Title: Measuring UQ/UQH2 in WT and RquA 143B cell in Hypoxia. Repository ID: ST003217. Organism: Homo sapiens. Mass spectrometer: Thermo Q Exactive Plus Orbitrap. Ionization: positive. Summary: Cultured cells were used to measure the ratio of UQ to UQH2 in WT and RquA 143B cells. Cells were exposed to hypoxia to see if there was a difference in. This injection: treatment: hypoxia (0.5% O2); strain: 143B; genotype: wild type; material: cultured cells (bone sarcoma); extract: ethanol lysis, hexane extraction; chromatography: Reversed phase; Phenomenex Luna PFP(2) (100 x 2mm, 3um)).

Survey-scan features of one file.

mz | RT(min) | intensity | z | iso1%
789.049 | 1.19 | 5.0e4 | - | -
864.656 | 1.19 | 7.3e4 | - | -
862.515 | 1.19 | 6.3e4 | - | -
615.487 | 1.19 | 5.8e4 | - | -
869.490 | 1.19 | 4.3e4 | - | -
805.042 | 1.19 | 3.7e4 | - | -
850.497 | 1.20 | 4.8e4 | 1 | 64
614.486 | 1.20 | 1.6e5 | - | -
801.647 | 1.20 | 1.3e5 | - | -
825.670 | 1.20 | 8.3e4 | - | -
880.588 | 1.20 | 4.2e4 | - | -
846.517 | 1.20 | 6.5e4 | 1 | 59
768.436 | 1.20 | 4.9e4 | - | -
863.518 | 1.20 | 4.2e4 | - | -
928.505 | 1.20 | 3.6e4 | - | -
801.054 | 1.21 | 5.6e4 | - | -
803.636 | 1.21 | 4.4e4 | - | -
889.553 | 1.21 | 4.1e4 | - | -
906.598 | 1.21 | 4.0e4 | - | -
765.566 | 1.22 | 8.2e4 | - | -
868.488 | 1.22 | 5.5e4 | - | -
734.843 | 1.22 | 4.7e4 | - | -
849.655 | 1.22 | 4.2e4 | - | -
846.527 | 1.22 | 4.4e4 | - | -
801.061 | 1.22 | 4.7e4 | - | -
876.545 | 1.22 | 4.5e4 | - | -
863.502 | 1.23 | 4.8e4 | - | -
789.047 | 1.23 | 4.0e4 | - | -
864.666 | 1.23 | 6.8e4 | - | -
794.065 | 1.23 | 4.9e4 | - | -
775.031 | 1.23 | 3.6e4 | - | -
828.678 | 1.23 | 3.6e4 | - | -
760.957 | 1.23 | 5.6e4 | - | -
741.552 | 1.24 | 6.5e4 | - | -
886.517 | 1.24 | 7.3e4 | - | -
611.599 | 1.24 | 4.5e4 | - | -
802.648 | 1.24 | 1.1e5 | - | -
848.673 | 1.24 | 7.6e4 | - | -
734.355 | 1.24 | 5.9e4 | - | -
868.481 | 1.24 | 5.7e4 | - | -
786.299 | 1.24 | 5.4e4 | - | -
846.513 | 1.24 | 5.2e4 | - | -
850.498 | 1.24 | 4.3e4 | - | -
928.496 | 1.25 | 3.8e4 | - | -
728.551 | 1.25 | 7.4e4 | - | -
768.436 | 1.25 | 5.5e4 | - | -
833.589 | 1.25 | 3.8e4 | - | -
801.650 | 1.25 | 1.2e5 | - | -
850.520 | 1.25 | 4.0e4 | - | -
631.622 | 1.26 | 7.7e4 | - | -
601.522 | 1.26 | 3.8e4 | - | -
845.537 | 1.26 | 5.4e4 | - | -
843.725 | 1.27 | 4.1e4 | - | -
793.063 | 1.27 | 3.6e4 | - | -
887.556 | 1.27 | 9.7e4 | - | -
848.675 | 1.27 | 7.5e4 | - | -
739.546 | 1.27 | 7.4e4 | - | -
760.957 | 1.27 | 5.8e4 | - | -
605.546 | 1.27 | 7.2e4 | - | -
863.516 | 1.27 | 5.0e4 | - | -
847.522 | 1.27 | 4.0e4 | - | -
828.668 | 1.27 | 3.7e4 | - | -
772.071 | 1.28 | 5.0e4 | - | -
789.049 | 1.28 | 4.3e4 | - | -
781.054 | 1.28 | 5.8e4 | - | -
775.034 | 1.28 | 4.8e4 | - | -
708.547 | 1.28 | 7.0e4 | - | -
801.058 | 1.28 | 5.6e4 | - | -
833.586 | 1.28 | 4.6e4 | - | -
846.526 | 1.29 | 5.6e4 | - | -
610.592 | 1.29 | 1.2e5 | - | -
647.457 | 1.29 | 1.6e5 | 1 | 51
680.486 | 1.29 | 7.9e4 | 1 | 66
886.517 | 1.29 | 7.0e4 | - | -
665.455 | 1.29 | 4.2e4 | - | -
888.535 | 1.29 | 7.2e4 | 1 | 56
868.480 | 1.29 | 5.6e4 | - | -
842.725 | 1.30 | 9.6e4 | - | -
629.542 | 1.30 | 7.7e4 | - | -
772.073 | 1.30 | 4.1e4 | - | -
751.536 | 1.31 | 1.2e5 | - | -
765.578 | 1.31 | 8.5e4 | - | -
852.502 | 1.31 | 5.2e4 | 1 | 67
775.040 | 1.31 | 4.4e4 | - | -
803.641 | 1.31 | 5.8e4 | - | -
825.667 | 1.31 | 7.9e4 | 1 | 35
831.566 | 1.31 | 4.4e4 | - | -
848.649 | 1.31 | 6.8e4 | - | -
717.567 | 1.31 | 6.1e4 | - | -
604.528 | 1.31 | 6.5e4 | - | -
690.550 | 1.32 | 6.7e4 | - | -
605.549 | 1.32 | 5.1e4 | - | -
760.060 | 1.32 | 4.0e4 | - | -
849.654 | 1.32 | 4.4e4 | - | -
868.487 | 1.32 | 4.6e4 | - | -
761.302 | 1.32 | 1.1e5 | - | -
827.696 | 1.32 | 5.3e4 | - | -
888.544 | 1.33 | 6.2e4 | 1 | 62
866.664 | 1.33 | 5.5e4 | - | -
819.603 | 1.33 | 9.1e4 | - | -
765.571 | 1.33 | 9.2e4 | - | -
761.215 | 1.33 | 5.1e4 | - | -
829.679 | 1.33 | 3.6e4 | - | -
606.550 | 1.33 | 4.8e4 | - | -
862.512 | 1.33 | 4.4e4 | - | -
794.064 | 1.33 | 4.4e4 | - | -
789.052 | 1.33 | 3.8e4 | - | -
685.204 | 1.34 | 3.6e4 | - | -
862.496 | 1.35 | 4.8e4 | - | -
863.515 | 1.35 | 4.4e4 | - | -
791.542 | 1.35 | 1.3e5 | - | -
802.644 | 1.35 | 1.1e5 | - | -
664.460 | 1.35 | 7.6e4 | - | -
673.533 | 1.35 | 3.7e4 | - | -
672.529 | 1.35 | 4.6e4 | - | -
870.557 | 1.35 | 3.8e4 | - | -
605.542 | 1.35 | 7.1e4 | - | -
825.668 | 1.35 | 8.2e4 | - | -
864.653 | 1.35 | 6.7e4 | - | -
804.562 | 1.35 | 5.4e4 | - | -
886.515 | 1.36 | 7.2e4 | - | -
848.651 | 1.36 | 6.9e4 | - | -
760.957 | 1.36 | 6.8e4 | - | -
604.539 | 1.36 | 6.6e4 | - | -
888.548 | 1.36 | 6.0e4 | - | -
880.589 | 1.36 | 4.3e4 | - | -
865.654 | 1.36 | 4.4e4 | - | -
664.544 | 1.36 | 3.6e4 | - | -
702.543 | 1.36 | 3.6e4 | - | -
796.067 | 1.36 | 4.1e4 | - | -
849.661 | 1.37 | 4.5e4 | - | -
857.584 | 1.37 | 5.8e4 | - | -
864.655 | 1.37 | 5.9e4 | - | -
844.534 | 1.37 | 9.1e4 | - | -
665.452 | 1.38 | 6.3e4 | - | -
681.492 | 1.38 | 4.2e4 | - | -
725.535 | 1.38 | 5.2e4 | - | -
760.056 | 1.38 | 4.2e4 | - | -
782.057 | 1.38 | 3.6e4 | - | -
793.057 | 1.38 | 4.0e4 | - | -
801.647 | 1.39 | 1.3e5 | - | -
848.674 | 1.39 | 7.6e4 | - | -
680.493 | 1.39 | 5.5e4 | - | -
789.051 | 1.39 | 3.7e4 | - | -
864.665 | 1.39 | 6.7e4 | - | -
850.666 | 1.39 | 6.7e4 | - | -
784.043 | 1.39 | 4.7e4 | 1 | 61
623.451 | 1.39 | 3.6e4 | 2 | 95
862.496 | 1.39 | 5.6e4 | - | -
768.431 | 1.39 | 4.5e4 | - | -
863.517 | 1.39 | 4.1e4 | - | -
702.544 | 1.39 | 4.0e4 | - | -
760.217 | 1.39 | 8.4e4 | - | -
728.556 | 1.39 | 6.7e4 | - | -
768.046 | 1.39 | 3.7e4 | - | -
773.068 | 1.39 | 5.5e4 | - | -
765.586 | 1.40 | 7.9e4 | - | -
751.539 | 1.40 | 7.7e4 | - | -
647.457 | 1.40 | 1.5e5 | - | -
685.433 | 1.40 | 5.3e4 | - | -
889.553 | 1.40 | 4.2e4 | - | -
830.561 | 1.41 | 4.7e4 | - | -
786.299 | 1.41 | 6.3e4 | - | -
888.546 | 1.41 | 5.8e4 | - | -
741.553 | 1.41 | 6.7e4 | - | -
858.594 | 1.41 | 3.7e4 | - | -
803.647 | 1.41 | 3.7e4 | - | -
828.677 | 1.41 | 3.6e4 | - | -
686.198 | 1.41 | 3.6e4 | - | -
751.533 | 1.41 | 8.1e4 | - | -
728.558 | 1.41 | 7.6e4 | - | -
864.664 | 1.41 | 6.8e4 | - | -
886.527 | 1.41 | 6.5e4 | - | -
849.654 | 1.41 | 4.6e4 | - | -
862.509 | 1.41 | 4.3e4 | - | -
865.652 | 1.42 | 4.6e4 | - | -
794.060 | 1.42 | 4.4e4 | - | -
601.437 | 1.42 | 3.9e4 | 2 | 71
631.624 | 1.42 | 7.6e4 | - | -
601.523 | 1.42 | 4.1e4 | - | -
604.536 | 1.43 | 7.2e4 | - | -
605.541 | 1.43 | 8.1e4 | - | -
765.590 | 1.43 | 7.6e4 | - | -
804.560 | 1.43 | 5.0e4 | - | -
863.507 | 1.43 | 3.9e4 | - | -
784.043 | 1.44 | 3.9e4 | - | -
724.522 | 1.44 | 7.6e4 | - | -
888.550 | 1.44 | 4.7e4 | 1 | 89
786.368 | 1.44 | 6.3e4 | - | -
887.558 | 1.45 | 7.7e4 | - | -
802.648 | 1.45 | 1.0e5 | 1 | 54
888.533 | 1.45 | 6.4e4 | - | -
741.553 | 1.45 | 5.7e4 | - | -
618.422 | 1.45 | 5.1e4 | - | -
772.065 | 1.45 | 4.3e4 | - | -
805.555 | 1.45 | 4.4e4 | - | -
795.066 | 1.45 | 4.0e4 | - | -
760.053 | 1.45 | 3.9e4 | - | -
863.517 | 1.46 | 3.6e4 | - | -
839.650 | 1.46 | 6.6e4 | - | -
600.608 | 1.46 | 5.1e4 | - | -
793.056 | 1.46 | 3.9e4 | - | -
887.555 | 1.46 | 7.2e4 | - | -
886.524 | 1.46 | 6.0e4 | - | -
862.511 | 1.46 | 4.2e4 | - | -
765.579 | 1.47 | 7.9e4 | - | -
849.655 | 1.48 | 4.5e4 | - | -
830.562 | 1.48 | 4.5e4 | - | -
789.034 | 1.48 | 3.6e4 | - | -
604.529 | 1.48 | 8.4e4 | - | -
845.535 | 1.48 | 6.6e4 | - | -
831.568 | 1.48 | 3.6e4 | - | -
827.695 | 1.49 | 5.2e4 | - | -
852.501 | 1.49 | 4.7e4 | - | -
850.667 | 1.49 | 5.6e4 | - | -
664.538 | 1.49 | 6.8e4 | - | -
888.547 | 1.50 | 4.8e4 | 1 | 79
786.484 | 1.50 | 1.0e5 | - | -
788.049 | 1.50 | 6.9e4 | - | -
741.556 | 1.50 | 5.3e4 | - | -
845.528 | 1.50 | 5.0e4 | - | -
848.673 | 1.50 | 8.2e4 | - | -
751.539 | 1.50 | 7.8e4 | - | -
830.562 | 1.50 | 5.5e4 | - | -
863.520 | 1.50 | 4.0e4 | - | -
795.061 | 1.50 | 3.7e4 | - | -
647.457 | 1.51 | 1.4e5 | - | -
801.649 | 1.51 | 1.4e5 | - | -
862.638 | 1.51 | 4.9e4 | - | -
760.058 | 1.51 | 4.2e4 | - | -
839.643 | 1.51 | 7.2e4 | - | -
789.052 | 1.51 | 4.0e4 | - | -
818.718 | 1.52 | 4.3e4 | - | -
839.652 | 1.52 | 6.8e4 | - | -
888.548 | 1.52 | 5.6e4 | 1 | 67
784.046 | 1.52 | 4.3e4 | - | -
750.631 | 1.52 | 1.4e5 | - | -
765.573 | 1.52 | 7.2e4 | - | -
830.576 | 1.52 | 6.3e4 | - | -
746.325 | 1.52 | 3.7e4 | - | -
849.666 | 1.53 | 3.7e4 | - | -
845.523 | 1.53 | 5.3e4 | - | -
802.065 | 1.53 | 3.8e4 | - | -
724.529 | 1.53 | 6.1e4 | - | -
768.430 | 1.53 | 3.8e4 | - | -
601.521 | 1.54 | 6.5e4 | - | -
803.637 | 1.54 | 6.7e4 | - | -
886.529 | 1.54 | 5.8e4 | - | -
701.409 | 1.54 | 1.2e5 | - | -
647.458 | 1.54 | 1.2e5 | - | -
724.518 | 1.54 | 7.4e4 | - | -
788.051 | 1.54 | 6.6e4 | - | -
848.671 | 1.55 | 8.3e4 | - | -
844.534 | 1.55 | 8.1e4 | 1 | 65
805.560 | 1.55 | 4.0e4 | - | -
886.519 | 1.55 | 7.1e4 | - | -
717.567 | 1.55 | 4.8e4 | - | -
708.554 | 1.56 | 6.0e4 | - | -
888.547 | 1.56 | 5.2e4 | - | -
905.593 | 1.56 | 4.5e4 | - | -
786.369 | 1.56 | 7.9e4 | - | -
728.550 | 1.56 | 5.7e4 | - | -
846.527 | 1.56 | 4.6e4 | - | -
850.524 | 1.56 | 3.8e4 | - | -
604.541 | 1.56 | 6.1e4 | - | -
793.064 | 1.56 | 4.1e4 | - | -
830.566 | 1.57 | 5.5e4 | - | -
802.642 | 1.57 | 1.2e5 | - | -
765.571 | 1.57 | 7.6e4 | - | -
724.528 | 1.57 | 5.9e4 | - | -
850.666 | 1.57 | 5.7e4 | - | -
772.071 | 1.57 | 4.4e4 | - | -
786.481 | 1.58 | 9.9e4 | - | -
864.666 | 1.58 | 7.6e4 | - | -
794.063 | 1.58 | 4.0e4 | - | -
773.067 | 1.58 | 3.6e4 | - | -
795.065 | 1.58 | 3.8e4 | - | -
818.719 | 1.58 | 3.6e4 | - | -
825.668 | 1.59 | 8.8e4 | - | -
630.628 | 1.59 | 1.3e5 | - | -
680.487 | 1.59 | 1.1e5 | - | -
819.603 | 1.60 | 8.7e4 | - | -
805.552 | 1.60 | 3.9e4 | - | -
751.535 | 1.60 | 6.6e4 | - | -
761.216 | 1.60 | 5.2e4 | - | -
804.559 | 1.60 | 4.5e4 | - | -
889.560 | 1.60 | 3.9e4 | - | -
886.528 | 1.60 | 5.1e4 | - | -
765.593 | 1.61 | 7.0e4 | - | -
801.648 | 1.61 | 1.4e5 | - | -
751.551 | 1.61 | 5.1e4 | - | -
843.726 | 1.61 | 3.6e4 | - | -
702.541 | 1.62 | 3.7e4 | - | -
786.482 | 1.62 | 9.9e4 | - | -
741.553 | 1.62 | 6.3e4 | - | -
862.632 | 1.62 | 4.9e4 | - | -
765.593 | 1.63 | 6.5e4 | - | -
664.532 | 1.63 | 8.7e4 | - | -
803.639 | 1.63 | 5.4e4 | - | -
828.674 | 1.63 | 3.8e4 | - | -
889.558 | 1.63 | 3.7e4 | - | -
765.579 | 1.64 | 7.3e4 | - | -
804.554 | 1.64 | 4.1e4 | - | -
862.651 | 1.64 | 5.0e4 | - | -
804.563 | 1.64 | 3.9e4 | - | -
793.063 | 1.64 | 3.7e4 | - | -
701.408 | 1.65 | 8.9e4 | - | -
708.564 | 1.65 | 3.7e4 | - | -
635.544 | 1.66 | 4.0e4 | - | -
760.958 | 1.66 | 5.2e4 | - | -
694.565 | 1.66 | 9.2e4 | - | -
786.300 | 1.66 | 7.4e4 | - | -
887.567 | 1.66 | 7.1e4 | - | -
751.551 | 1.66 | 5.8e4 | - | -
857.582 | 1.66 | 5.5e4 | - | -
861.514 | 1.66 | 4.8e4 | - | -
801.649 | 1.66 | 1.3e5 | - | -
664.547 | 1.66 | 1.0e5 | - | -
856.592 | 1.67 | 8.0e4 | - | -
889.570 | 1.67 | 5.6e4 | - | -
850.676 | 1.67 | 5.7e4 | - | -
818.718 | 1.67 | 4.4e4 | - | -
630.621 | 1.68 | 1.0e5 | - | -
862.635 | 1.68 | 4.7e4 | - | -
606.553 | 1.68 | 3.9e4 | - | -
765.578 | 1.69 | 7.4e4 | - | -
850.662 | 1.69 | 4.6e4 | - | -
725.532 | 1.69 | 3.8e4 | - | -
751.550 | 1.69 | 5.2e4 | - | -
786.368 | 1.69 | 8.9e4 | - | -
850.680 | 1.69 | 5.7e4 | - | -
863.661 | 1.69 | 3.7e4 | - | -
604.529 | 1.70 | 8.1e4 | - | -
751.536 | 1.70 | 6.2e4 | - | -
827.694 | 1.70 | 5.7e4 | - | -
850.666 | 1.70 | 5.0e4 | - | -
888.545 | 1.71 | 4.1e4 | - | -
801.659 | 1.71 | 1.4e5 | - | -
848.671 | 1.71 | 8.6e4 | - | -
885.548 | 1.71 | 3.6e4 | - | -
825.670 | 1.72 | 8.6e4 | - | -
765.566 | 1.72 | 7.4e4 | - | -
786.480 | 1.72 | 8.2e4 | - | -
728.560 | 1.72 | 7.5e4 | - | -
761.878 | 1.73 | 6.9e4 | - | -
826.655 | 1.73 | 4.1e4 | - | -
640.639 | 1.73 | 4.9e4 | - | -
888.554 | 1.73 | 4.8e4 | 1 | 83
605.541 | 1.73 | 8.7e4 | - | -
616.632 | 1.73 | 6.3e4 | - | -
801.653 | 1.74 | 1.4e5 | - | -
866.663 | 1.74 | 4.8e4 | - | -
715.543 | 1.74 | 4.0e4 | - | -
786.368 | 1.74 | 7.4e4 | - | -
905.593 | 1.74 | 4.2e4 | - | -
786.482 | 1.74 | 1.1e5 | - | -
725.532 | 1.74 | 5.3e4 | - | -
865.649 | 1.74 | 4.0e4 | - | -
788.049 | 1.74 | 3.8e4 | - | -
680.486 | 1.74 | 1.1e5 | 1 | 60
630.633 | 1.75 | 8.1e4 | - | -
882.599 | 1.75 | 5.7e4 | - | -
765.590 | 1.75 | 6.4e4 | - | -
664.547 | 1.77 | 1.1e5 | - | -
653.551 | 1.77 | 7.9e4 | - | -
724.523 | 1.77 | 6.5e4 | - | -
828.678 | 1.77 | 3.7e4 | 1 | 84
862.648 | 1.77 | 8.0e4 | - | -
738.540 | 1.77 | 7.4e4 | 1 | 44
786.368 | 1.77 | 7.0e4 | - | -
888.559 | 1.77 | 4.1e4 | - | -
765.572 | 1.77 | 6.7e4 | - | -
861.511 | 1.77 | 4.6e4 | - | -
863.662 | 1.78 | 4.0e4 | - | -
801.660 | 1.78 | 1.2e5 | - | -
850.671 | 1.78 | 4.7e4 | - | -
702.544 | 1.78 | 3.6e4 | - | -
760.958 | 1.78 | 5.0e4 | - | -
850.537 | 1.79 | 4.7e4 | - | -
647.457 | 1.79 | 1.2e5 | - | -
751.534 | 1.79 | 5.9e4 | - | -
887.560 | 1.79 | 6.9e4 | - | -
849.657 | 1.79 | 5.2e4 | - | -
654.558 | 1.79 | 4.0e4 | 1 | 53
751.553 | 1.80 | 4.8e4 | - | -
629.545 | 1.80 | 1.2e5 | - | -
786.482 | 1.80 | 1.1e5 | 1 | 36
804.567 | 1.80 | 3.8e4 | - | -
835.612 | 1.81 | 6.8e4 | - | -
750.628 | 1.81 | 1.3e5 | - | -
906.604 | 1.81 | 6.2e4 | - | -
664.546 | 1.81 | 1.2e5 | - | -
856.590 | 1.81 | 6.3e4 | - | -
885.547 | 1.81 | 3.9e4 | - | -
803.646 | 1.81 | 5.5e4 | - | -
880.591 | 1.82 | 4.5e4 | - | -
861.521 | 1.82 | 4.4e4 | - | -
918.542 | 1.82 | 3.7e4 | - | -
606.551 | 1.82 | 3.7e4 | - | -
859.526 | 1.82 | 3.6e4 | - | -
